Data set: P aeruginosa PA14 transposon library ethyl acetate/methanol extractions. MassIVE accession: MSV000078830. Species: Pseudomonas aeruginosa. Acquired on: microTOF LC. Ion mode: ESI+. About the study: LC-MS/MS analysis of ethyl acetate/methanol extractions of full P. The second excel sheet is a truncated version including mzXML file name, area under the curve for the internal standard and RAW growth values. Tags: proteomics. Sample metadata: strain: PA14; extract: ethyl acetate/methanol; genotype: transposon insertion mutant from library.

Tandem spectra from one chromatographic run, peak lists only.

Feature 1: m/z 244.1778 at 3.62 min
{"masses": [116.0717,130.0700,145.0611,159.0688,160.0711,162.0565,172.0776,173.0804,175.0646,184.0766,185.0820,186.0871,241.8972,242.1534], "heights": [4,4,6,100,11,6,35,9,16,23,12,13,5,18]}

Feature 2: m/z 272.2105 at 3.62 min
{"masses": [130.0660,144.1213,158.0631,159.0709,160.0738,172.0767,173.0844,175.0725,183.0704,184.0766,185.0815,186.0856,188.0727,270.1873], "heights": [17,10,13,100,11,47,22,19,12,34,36,28,18,92]}

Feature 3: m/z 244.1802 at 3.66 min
{"masses": [70.0662,117.0902,158.0637,159.0691,160.0764,162.0521,172.0779,173.0816,174.0935,175.0691,184.0740,185.0799,186.0866,242.1562], "heights": [4,4,4,100,8,6,33,12,6,6,15,8,7,28]}

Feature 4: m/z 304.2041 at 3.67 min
{"masses": [144.0448,158.0631,159.0735,172.0769,175.0645,176.0741,183.0690,184.0761,186.0618,188.0755,206.0865,256.1629,286.1823,287.1884], "heights": [10,19,34,17,16,27,19,14,15,15,13,13,100,18]}

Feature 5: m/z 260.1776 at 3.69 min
{"masses": [130.0671,146.0592,147.0691,158.0618,159.0695,160.0713,162.0558,172.0767,175.0639,176.0673,186.0930,188.0709,198.0903,258.1481], "heights": [9,9,11,14,100,12,27,29,43,10,31,11,10,7]}

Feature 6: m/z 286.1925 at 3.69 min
{"masses": [158.0654,159.0699,160.0770,162.0550,172.0766,174.0573,175.0611,183.0692,184.0769,185.0775,198.0896,224.0223,244.1779,270.1887], "heights": [20,100,23,24,46,26,36,55,68,56,59,18,24,65]}

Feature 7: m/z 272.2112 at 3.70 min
{"masses": [130.0701,158.0636,159.0703,160.0726,168.0840,172.0769,173.0827,175.0638,184.0763,185.0818,186.0902,198.0951,254.1525,270.1847], "heights": [10,23,84,10,16,39,25,36,92,33,24,17,13,100]}

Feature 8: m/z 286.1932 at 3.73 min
{"masses": [158.0626,159.0685,160.0774,162.0571,172.0769,173.0809,175.0670,176.0750,183.0684,184.0764,186.0871,198.0931,212.1097,270.1852], "heights": [17,100,22,25,77,18,37,19,40,58,31,64,19,55]}

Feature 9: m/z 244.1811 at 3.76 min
{"masses": [130.0675,131.0709,146.0614,158.0567,159.0687,160.0763,172.0785,173.0824,175.0673,184.0808,185.0829,188.0780,203.0596,242.1581], "heights": [8,6,8,6,100,18,34,17,6,12,14,6,4,12]}

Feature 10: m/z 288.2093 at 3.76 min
{"masses": [158.0618,159.0688,160.0751,172.0788,175.0642,183.0677,184.0753,185.0856,186.0873,198.0938,199.0983,270.1880,271.1858,286.1808], "heights": [12,70,20,24,20,11,20,11,17,43,11,100,17,40]}

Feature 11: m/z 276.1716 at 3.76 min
{"masses": [146.0660,147.0666,159.0676,160.0777,174.0539,175.0657,176.0631,188.0724,189.0630,191.0535,202.0884,258.1560,273.2056,274.1819], "heights": [13,10,24,14,12,79,12,21,13,10,19,13,14,100]}

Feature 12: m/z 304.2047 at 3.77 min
{"masses": [159.0662,160.0777,174.0583,175.0653,184.0745,186.0648,189.0714,198.0917,201.0776,203.0868,268.1703,284.1630,286.1805,287.1793], "heights": [37,11,23,16,14,8,9,17,15,9,10,11,100,24]}

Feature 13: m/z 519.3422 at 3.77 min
{"masses": [159.0723,162.0579,166.1614,185.1444,186.1302,224.0480,258.1528,260.1674,261.1697,262.1918,303.1661,418.2202,422.3101,498.4483], "heights": [6,3,2,3,4,3,18,100,13,2,3,3,3,3]}

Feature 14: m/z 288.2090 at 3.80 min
{"masses": [158.0598,159.0712,160.0755,162.0611,172.0777,175.0653,183.0701,184.0763,186.0888,198.0939,199.1001,270.1876,271.1927,286.1817], "heights": [6,31,10,6,23,8,8,19,15,16,15,100,13,24]}

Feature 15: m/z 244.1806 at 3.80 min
{"masses": [104.0535,130.0686,131.0709,146.0557,156.0182,159.0703,160.0715,168.0797,172.0794,173.0793,175.0656,184.0770,185.0805,242.1607], "heights": [7,6,8,5,5,100,27,7,53,14,25,32,16,23]}

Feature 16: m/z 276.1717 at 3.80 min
{"masses": [97.9878,132.0432,146.0695,147.0677,159.0740,175.0644,176.0674,177.0762,179.0635,187.0685,188.0735,189.0744,202.0889,274.1841], "heights": [8,6,9,23,7,100,25,7,7,8,18,8,26,75]}

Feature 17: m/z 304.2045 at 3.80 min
{"masses": [159.0687,172.0794,174.0583,175.0604,176.0738,177.0468,184.0791,186.0642,214.1237,224.1052,242.1249,286.1812,287.1843,302.1761], "heights": [20,11,19,15,14,12,18,11,9,9,12,100,38,11]}

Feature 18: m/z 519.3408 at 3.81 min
{"masses": [159.0748,162.0561,250.1776,258.1497,259.1508,260.1661,261.1671,262.1743], "heights": [5,3,3,18,5,100,20,3]}

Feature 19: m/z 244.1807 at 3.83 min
{"masses": [120.0563,130.0702,144.0444,158.0574,159.0694,160.0739,168.0814,172.0777,173.0867,175.0634,184.0758,185.0831,186.0866,242.1564], "heights": [5,5,4,7,100,23,14,26,10,13,60,29,10,24]}

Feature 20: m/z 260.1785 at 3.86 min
{"masses": [146.0617,147.0689,158.0615,159.0701,160.0720,162.0566,172.0762,173.0820,175.0643,176.0696,186.0914,188.0716,198.0915,258.1530], "heights": [14,24,15,100,11,27,33,10,85,18,53,19,8,11]}

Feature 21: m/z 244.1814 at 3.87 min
{"masses": [130.0652,145.0560,158.0664,159.0696,160.0726,168.0814,172.0758,173.0836,184.0768,185.0819,186.0773,187.0920,198.0922,242.1557], "heights": [3,2,7,100,19,5,53,9,34,25,5,2,5,35]}

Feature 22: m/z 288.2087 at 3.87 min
{"masses": [147.0742,158.0598,159.0684,160.0779,162.0605,172.0820,174.0568,175.0629,183.0722,184.0748,188.0711,198.0900,212.1097,286.1802], "heights": [14,13,92,24,14,24,20,40,14,33,21,50,13,100]}

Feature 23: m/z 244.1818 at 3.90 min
{"masses": [130.0660,158.0612,159.0695,160.0734,172.0778,173.0831,184.0772,186.0626], "heights": [4,4,100,19,38,11,3,4]}

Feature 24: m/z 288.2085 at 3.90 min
{"masses": [147.0658,158.0630,159.0701,160.0739,171.0685,172.0781,175.0662,183.0723,184.0765,188.0733,198.0942,199.0956,212.1108,286.1839], "heights": [13,48,100,34,13,32,69,16,56,19,86,15,18,64]}

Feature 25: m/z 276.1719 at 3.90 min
{"masses": [146.0589,147.0696,158.0616,173.0784,174.0708,175.0636,176.0652,186.0927,188.0709,189.0707,191.0625,202.0895,214.1021,274.1822], "heights": [14,22,5,8,6,100,13,8,24,6,5,16,6,77]}

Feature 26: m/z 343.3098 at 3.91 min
{"masses": [85.1045,104.0471,183.1785,190.0331,232.0562,240.1219,240.2312,241.2392,242.2342,269.0375,301.1277], "heights": [4,5,10,4,3,2,100,22,3,6,4]}

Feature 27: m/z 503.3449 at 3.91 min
{"masses": [159.0582,172.0749,172.8161,173.0843,212.1047,244.1728,245.1674,259.2895,260.1682,261.1663,262.0784,273.2040,291.2118,330.1666], "heights": [5,5,4,5,5,100,25,4,41,8,6,4,4,4]}

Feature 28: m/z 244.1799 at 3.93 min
{"masses": [120.0466,130.0659,137.0780,146.0679,159.0697,160.0695,171.0693,172.0764,173.0785,175.0660,184.0727,185.0770,186.0588,200.1005], "heights": [5,13,5,5,100,12,5,50,9,11,7,6,38,5]}

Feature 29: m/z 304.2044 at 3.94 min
{"masses": [146.0607,158.0596,159.0698,160.0733,174.0583,175.0642,176.0716,184.0805,185.0814,188.0713,198.0932,286.1827,287.1845,288.1850], "heights": [11,9,20,8,5,7,15,9,6,6,12,100,18,5]}

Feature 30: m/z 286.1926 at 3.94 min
{"masses": [156.0834,158.0617,159.0704,160.0730,162.0564,172.0829,175.0641,183.0688,184.0743,185.0863,186.0849,198.0909,199.1012,268.1688], "heights": [21,22,100,29,33,25,37,20,54,20,51,60,44,23]}

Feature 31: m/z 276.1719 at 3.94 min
{"masses": [146.0660,147.0667,154.0659,159.0723,160.0727,162.0545,175.0629,176.0720,186.0853,188.0708,189.0825,191.0574,202.0835,274.1831], "heights": [14,21,8,16,7,6,100,7,9,22,6,7,18,56]}

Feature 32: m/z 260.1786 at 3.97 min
{"masses": [130.0670,144.0463,147.0690,158.0623,159.0707,160.0726,162.0571,172.0776,173.0827,175.0648,176.0695,186.0935,188.0730,214.1241], "heights": [7,6,5,19,100,15,26,36,8,28,6,39,6,6]}

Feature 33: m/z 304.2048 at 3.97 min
{"masses": [116.0507,146.0618,159.0727,174.0570,175.0657,176.0729,186.0569,188.0774,198.0838,200.0751,284.1839,286.1820,287.1812,302.1692], "heights": [4,6,14,7,25,11,19,6,7,9,6,100,26,9]}

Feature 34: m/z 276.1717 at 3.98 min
{"masses": [118.0642,146.0604,147.0645,159.0696,160.0793,173.0766,175.0633,176.0688,188.0679,189.0732,202.0863,242.1602,273.2018,274.1788], "heights": [5,10,11,22,4,7,100,13,15,11,19,5,7,46]}

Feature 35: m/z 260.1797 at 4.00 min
{"masses": [130.0663,146.0617,147.0695,158.0613,159.0703,160.0728,162.0568,172.0772,173.0824,175.0648,176.0690,186.0927,187.0962,188.0730], "heights": [8,8,8,15,100,16,26,35,9,50,10,47,7,11]}

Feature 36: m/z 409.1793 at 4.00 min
{"masses": [263.1416,276.1612,290.1027,327.2075,358.1728,368.0349,389.1786], "heights": [34,100,34,55,39,34,48]}

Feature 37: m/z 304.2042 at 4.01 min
{"masses": [147.0663,158.0601,159.0680,174.0510,175.0617,176.0729,186.0572,188.0774,200.0668,201.0820,202.0794,214.0810,286.1799,302.1838], "heights": [16,30,93,21,43,24,58,25,17,49,16,30,100,39]}

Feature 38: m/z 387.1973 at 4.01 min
{"masses": [93.0730,99.0377,105.0148,105.0700,121.0680,170.0284,205.0349,205.0988], "heights": [27,12,5,100,29,9,12,8]}

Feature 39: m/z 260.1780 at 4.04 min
{"masses": [130.0653,146.0611,147.0698,158.0624,159.0697,160.0733,162.0561,172.0774,174.0566,175.0649,176.0677,186.0846,188.0716,189.0802], "heights": [3,17,21,5,21,4,8,9,3,100,14,11,29,5]}

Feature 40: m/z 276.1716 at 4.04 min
{"masses": [146.0613,147.0691,159.0690,160.0697,172.0770,175.0642,176.0663,177.0713,186.0865,188.0732,189.0751,202.0879,273.2068,274.1814], "heights": [10,15,16,4,10,100,15,4,7,18,6,22,4,43]}

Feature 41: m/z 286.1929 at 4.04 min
{"masses": [146.0621,147.0673,158.0629,159.0695,162.0592,172.0766,175.0660,184.0754,185.0872,186.0888,188.0717,198.0926,199.0991,202.0870], "heights": [32,31,28,100,25,33,74,74,23,57,40,77,21,26]}

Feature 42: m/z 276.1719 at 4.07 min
{"masses": [146.0626,147.0679,159.0691,160.0656,162.0582,174.0569,175.0647,176.0676,178.0514,186.0927,188.0738,189.0759,202.0877,274.1819], "heights": [12,16,26,7,6,7,100,17,8,8,25,8,26,68]}

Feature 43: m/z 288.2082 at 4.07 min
{"masses": [159.0693,160.0742,162.0568,172.0783,175.0646,176.0667,183.0679,184.0788,185.0854,186.0899,188.0734,198.0928,199.0963,286.1832], "heights": [80,19,25,34,27,13,14,31,19,32,19,47,14,100]}

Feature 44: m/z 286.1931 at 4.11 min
{"masses": [158.0631,159.0695,162.0577,172.0784,175.0646,176.0705,183.0711,184.0774,185.0856,186.0861,188.0731,198.0928,212.1108,240.1408], "heights": [28,100,38,43,35,18,54,82,35,40,18,82,23,21]}

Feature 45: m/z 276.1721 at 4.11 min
{"masses": [146.0605,147.0683,159.0713,162.0577,172.0777,173.0822,175.0645,176.0681,178.0506,186.0896,188.0743,189.0722,202.0909,274.1835], "heights": [16,14,19,11,9,5,100,13,5,7,14,5,10,72]}

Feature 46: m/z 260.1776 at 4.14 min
{"masses": [130.0665,146.0623,147.0703,148.0720,175.0657,176.0680,188.0727,189.0780], "heights": [3,17,20,3,100,15,23,6]}

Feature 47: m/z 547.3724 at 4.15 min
{"masses": [186.0632,198.0927,240.1655,260.1680,261.1759,272.2043,274.1812,276.1964,286.1830,287.1938,288.1967,289.2004,290.1688,292.1591], "heights": [2,3,2,21,4,6,2,4,100,14,49,5,2,3]}

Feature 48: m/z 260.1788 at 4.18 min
{"masses": [130.0664,146.0618,147.0694,148.0732,159.0683,162.0551,175.0656,176.0690,186.0572,188.0726,189.0778,202.0876,258.1800], "heights": [3,16,24,3,4,2,100,15,6,26,6,2,4]}

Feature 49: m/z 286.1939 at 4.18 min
{"masses": [130.0658,158.0620,159.0700,162.0574,172.0783,174.0567,175.0641,183.0689,184.0777,185.0824,188.0728,198.0936,199.0999,212.1102], "heights": [13,26,65,18,25,13,28,25,75,20,15,100,16,13]}

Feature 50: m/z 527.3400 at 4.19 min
{"masses": [146.9741,172.0797,211.1341,258.1881,259.1872,260.1591,262.1716,270.1840,271.1929,272.1997,276.1728,294.1892,306.8289,357.1933], "heights": [8,8,15,8,7,14,9,100,10,30,6,8,9,10]}

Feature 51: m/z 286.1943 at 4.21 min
{"masses": [158.0611,159.0693,162.0566,172.0775,175.0651,183.0696,184.0761,185.0831,188.0724,198.0931,199.0971,212.1078,226.1248,240.1402], "heights": [25,68,25,34,25,36,69,22,17,100,19,18,16,17]}

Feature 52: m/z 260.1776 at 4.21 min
{"masses": [130.0666,146.0627,147.0697,159.0716,162.0553,172.0764,175.0646,176.0668,186.0570,187.0610,188.0734,189.0777,202.0854,258.1824], "heights": [4,19,26,6,5,5,100,21,16,4,24,6,4,15]}

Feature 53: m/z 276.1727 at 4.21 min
{"masses": [146.0606,147.0697,159.0684,174.0573,175.0648,176.0690,186.0909,188.0726,189.0808,202.0879,203.0907,216.1031,273.2063,274.1840], "heights": [11,13,13,4,100,13,3,20,7,22,3,4,3,41]}

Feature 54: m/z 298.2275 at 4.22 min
{"masses": [130.0661,132.9826,158.0633,159.0686,160.0706,172.0757,173.0828,184.0795,188.0790,198.1253,210.0862,228.1311,256.1690,296.2080], "heights": [14,13,24,100,15,59,43,29,15,15,13,12,21,29]}

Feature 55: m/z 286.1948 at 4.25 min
{"masses": [146.0618,158.0620,159.0699,160.0760,162.0578,172.0775,175.0644,183.0704,184.0773,185.0837,198.0935,199.0968,212.1090,240.1421], "heights": [12,21,68,15,27,46,17,26,87,29,100,21,16,12]}

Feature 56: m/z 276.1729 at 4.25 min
{"masses": [146.0614,147.0704,159.0699,160.0717,162.0562,172.0778,175.0656,176.0683,186.0929,188.0715,189.0781,202.0887,230.1179,274.1844], "heights": [12,10,29,7,8,6,100,13,9,26,9,17,6,81]}

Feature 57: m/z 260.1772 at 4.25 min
{"masses": [146.0614,147.0700,148.0731,159.0721,174.0543,175.0651,176.0688,186.0578,187.0607,188.0726,189.0775,200.0747,202.0898,258.1521], "heights": [23,26,7,5,7,100,13,82,9,37,11,7,6,60]}

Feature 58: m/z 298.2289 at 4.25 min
{"masses": [158.0618,159.0695,160.0719,168.0735,172.0781,173.0781,174.0840,175.0634,176.0844,183.0666,184.0776,198.1010,199.0971,296.2039], "heights": [45,78,55,14,100,18,13,28,11,12,14,16,13,42]}

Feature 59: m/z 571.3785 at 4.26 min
{"masses": [146.0639,159.0747,196.0821,270.1847,286.1835,287.1922,288.1977,289.2082,300.1965,301.1394,355.2011,418.0389,452.2159,497.1698], "heights": [4,4,4,6,100,34,26,8,14,5,4,4,5,4]}

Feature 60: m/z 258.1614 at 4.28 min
{"masses": [146.0620,147.0686,174.0544,175.0630,176.0668,184.0734,186.0571,187.0598,188.0723,189.0776,200.0726,201.0771,202.0844,203.0874], "heights": [15,8,6,69,10,2,100,11,21,3,11,4,7,4]}
